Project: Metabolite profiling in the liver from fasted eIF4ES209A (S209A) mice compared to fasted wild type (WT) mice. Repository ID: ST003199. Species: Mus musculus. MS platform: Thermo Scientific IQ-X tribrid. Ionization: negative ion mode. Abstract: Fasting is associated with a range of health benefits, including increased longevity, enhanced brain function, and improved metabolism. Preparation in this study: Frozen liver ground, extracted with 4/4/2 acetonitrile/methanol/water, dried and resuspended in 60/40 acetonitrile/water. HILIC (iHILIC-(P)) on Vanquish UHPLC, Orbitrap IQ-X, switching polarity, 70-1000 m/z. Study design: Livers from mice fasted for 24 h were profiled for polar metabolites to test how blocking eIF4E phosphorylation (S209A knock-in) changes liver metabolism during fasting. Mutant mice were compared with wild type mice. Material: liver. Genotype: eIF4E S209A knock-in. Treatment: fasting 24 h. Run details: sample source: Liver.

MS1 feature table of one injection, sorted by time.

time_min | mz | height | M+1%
14.72 | 113.024 | 3.2e4 | -
14.72 | 248.973 | 3.0e4 | -
14.72 | 93.019 | 1.6e4 | -
14.80 | 115.004 | 1.3e4 | -
14.80 | 95.980 | 1.1e4 | -
14.82 | 74.025 | 8.7e4 | -
14.82 | 194.906 | 3.6e4 | -
14.82 | 125.035 | 2.6e4 | -
14.82 | 134.894 | 2.1e4 | -
14.82 | 71.014 | 1.6e4 | -
14.85 | 111.020 | 6.6e4 | -
14.87 | 101.024 | 1.1e5 | 5
14.87 | 74.025 | 9.0e4 | -
14.87 | 256.236 | 2.5e4 | -
14.87 | 170.997 | 1.6e4 | -
14.90 | 116.072 | 2.7e4 | -
14.93 | 160.061 | 1.0e4 | -
14.95 | 111.020 | 6.2e4 | -
14.95 | 96.009 | 5.2e4 | -
14.95 | 179.056 | 4.1e4 | -
14.95 | 91.030 | 3.6e4 | -
14.98 | 243.062 | 1.5e4 | -
14.98 | 126.056 | 1.4e4 | -
14.98 | 129.039 | 1.3e4 | -
14.98 | 309.095 | 1.0e4 | -
15.01 | 123.902 | 5.2e4 | -
15.06 | 157.123 | 1.8e4 | -
15.06 | 144.066 | 1.1e4 | -
15.09 | 130.087 | 3.9e4 | -
15.09 | 96.960 | 2.3e4 | -
15.14 | 103.040 | 8.5e4 | 6
15.14 | 115.003 | 1.6e4 | -
15.17 | 91.030 | 3.3e4 | -
15.17 | 182.046 | 1.1e4 | -
15.19 | 135.945 | 1.5e4 | -
15.24 | 74.025 | 8.1e4 | -
15.24 | 94.993 | 6.8e4 | -
15.27 | 255.233 | 1.4e5 | -
15.30 | 93.019 | 2.0e4 | -
15.32 | 135.045 | 1.6e4 | -
